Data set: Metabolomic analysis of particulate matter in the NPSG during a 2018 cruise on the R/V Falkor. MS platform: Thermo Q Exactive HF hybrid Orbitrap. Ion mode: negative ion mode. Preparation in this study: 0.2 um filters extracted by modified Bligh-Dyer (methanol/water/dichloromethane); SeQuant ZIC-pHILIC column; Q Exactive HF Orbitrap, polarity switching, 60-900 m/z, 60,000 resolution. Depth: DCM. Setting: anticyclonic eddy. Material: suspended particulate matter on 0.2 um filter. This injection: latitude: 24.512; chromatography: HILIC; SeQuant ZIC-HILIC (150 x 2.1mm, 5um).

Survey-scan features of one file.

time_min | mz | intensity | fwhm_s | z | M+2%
19.04 | 87.019 | 1.1e5 | 13 | - | -
19.04 | 133.059 | 9.0e4 | 10 | - | -
19.04 | 247.912 | 8.8e4 | 13 | - | -
19.05 | 95.979 | 1.2e5 | 23 | - | -
19.07 | 89.013 | 1.6e5 | 23 | - | -
19.08 | 60.957 | 2.9e5 | 41 | - | -
19.08 | 117.018 | 1.3e5 | 20 | - | -
19.10 | 100.039 | 1.3e5 | 27 | - | -
19.10 | 116.933 | 1.1e5 | 33 | - | -
19.11 | 125.899 | 1.1e5 | 34 | - | -
19.13 | 227.320 | 1.9e5 | 68 | - | -
19.15 | 112.039 | 8.9e4 | 6 | - | -
19.15 | 129.091 | 8.8e4 | 7 | - | -
19.18 | 188.954 | 7.3e4 | 8 | - | -
19.20 | 61.017 | 3.2e5 | 13 | - | -
19.20 | 61.010 | 1.2e5 | 7 | - | -
19.20 | 239.923 | 1.1e5 | 7 | - | -
19.20 | 105.959 | 8.7e4 | 26 | - | -
19.21 | 60.980 | 1.9e5 | 17 | - | -
19.23 | 61.006 | 1.3e5 | 14 | - | -
19.23 | 133.984 | 9.5e4 | 17 | - | -
19.23 | 300.894 | 9.2e4 | 9 | - | -
19.24 | 289.897 | 1.7e5 | 7 | - | -
19.24 | 259.119 | 1.0e5 | 22 | - | -
19.26 | 119.024 | 3.6e5 | 5 | - | -
19.26 | 202.073 | 2.4e5 | 5 | - | -
19.26 | 61.027 | 2.3e5 | 22 | - | -
19.26 | 76.987 | 1.8e5 | 19 | - | -
19.26 | 121.028 | 1.6e5 | 46 | - | -
19.26 | 85.028 | 1.4e5 | 36 | - | -
19.26 | 210.078 | 1.0e5 | 12 | - | -
19.26 | 213.073 | 9.6e4 | 19 | - | -
19.27 | 60.974 | 1.9e5 | 39 | - | -
19.27 | 61.009 | 1.7e5 | 36 | - | -
19.27 | 342.880 | 1.0e5 | 14 | - | -
19.27 | 100.003 | 9.5e4 | 7 | - | -
19.30 | 69.008 | 1.7e5 | 7 | - | -
19.30 | 102.988 | 1.2e5 | 37 | - | -
19.30 | 352.895 | 8.3e4 | 6 | - | -
19.32 | 61.003 | 2.9e5 | 43 | - | -
19.32 | 304.921 | 1.6e5 | 67 | - | -
19.32 | 135.030 | 8.2e4 | 8 | - | -
19.32 | 110.024 | 7.7e4 | 7 | - | -
19.34 | 129.018 | 7.8e4 | 13 | - | -
19.35 | 256.911 | 2.0e5 | 48 | - | -
19.35 | 117.018 | 1.2e5 | 9 | - | -
19.35 | 94.992 | 1.1e5 | 8 | - | -
19.35 | 321.901 | 1.0e5 | 8 | - | -
19.37 | 60.967 | 5.4e5 | 5 | - | -
19.37 | 142.962 | 8.5e4 | 10 | - | -
19.38 | 249.970 | 1.0e5 | 10 | - | -
19.38 | 129.091 | 9.8e4 | 9 | - | -
19.40 | 277.130 | 1.3e5 | 18 | - | -
19.41 | 135.944 | 3.2e5 | 28 | - | -
19.41 | 268.919 | 1.3e5 | 14 | - | -
19.43 | 289.898 | 9.5e4 | 7 | - | -
19.46 | 127.039 | 1.2e5 | 19 | - | -
19.48 | 61.027 | 2.8e5 | 21 | - | -
19.48 | 227.320 | 2.0e5 | 19 | - | -
19.48 | 60.974 | 1.8e5 | 42 | - | -
19.48 | 289.130 | 1.1e5 | 6 | - | -
19.49 | 215.093 | 1.3e5 | 40 | - | -
19.49 | 137.940 | 1.1e5 | 24 | - | -
19.49 | 354.887 | 8.4e4 | 7 | - | -
19.51 | 203.093 | 1.4e5 | 48 | - | -
19.51 | 220.178 | 7.5e4 | 13 | - | -
19.51 | 103.039 | 7.3e4 | 6 | - | -
19.52 | 60.870 | 5.8e5 | 12 | - | -
19.52 | 157.015 | 1.3e5 | 50 | - | -
19.52 | 87.019 | 1.1e5 | 7 | - | -
19.54 | 94.913 | 1.9e5 | 40 | - | -
19.54 | 108.039 | 1.6e5 | 7 | - | -
19.54 | 76.003 | 1.5e5 | 10 | - | -
19.54 | 160.062 | 1.5e5 | 16 | - | -
19.54 | 137.046 | 1.3e5 | 18 | - | -
19.54 | 412.849 | 1.1e5 | 16 | - | -
19.55 | 116.927 | 1.4e5 | 22 | - | -
19.55 | 184.062 | 1.3e5 | 20 | - | -
19.55 | 248.922 | 1.2e5 | 28 | - | -
19.55 | 164.082 | 1.2e5 | 32 | - | -
19.55 | 154.061 | 1.0e5 | 19 | - | -
19.55 | 346.873 | 9.4e4 | 4 | - | -
19.57 | 300.894 | 1.6e5 | 16 | - | -
19.59 | 159.030 | 9.0e4 | 8 | - | -
19.60 | 65.997 | 5.2e5 | 11 | - | -
19.60 | 110.035 | 4.9e5 | 37 | - | -
19.60 | 61.017 | 4.2e5 | 6 | - | -
19.60 | 93.008 | 3.9e5 | 20 | - | -
19.60 | 111.055 | 3.6e5 | 9 | - | -
19.60 | 97.040 | 3.5e5 | 17 | - | -
19.60 | 152.046 | 3.3e5 | 16 | - | -
19.60 | 140.046 | 2.8e5 | 14 | - | -
19.60 | 127.050 | 2.7e5 | 8 | - | -
19.60 | 114.019 | 2.6e5 | 40 | - | -
19.60 | 94.004 | 2.4e5 | 15 | - | -
19.60 | 216.089 | 2.4e5 | 13 | - | -
19.60 | 123.019 | 2.2e5 | 12 | - | -
19.60 | 134.071 | 2.0e5 | 21 | - | -
19.60 | 67.029 | 2.0e5 | 9 | - | -
19.60 | 104.024 | 1.9e5 | 7 | - | -
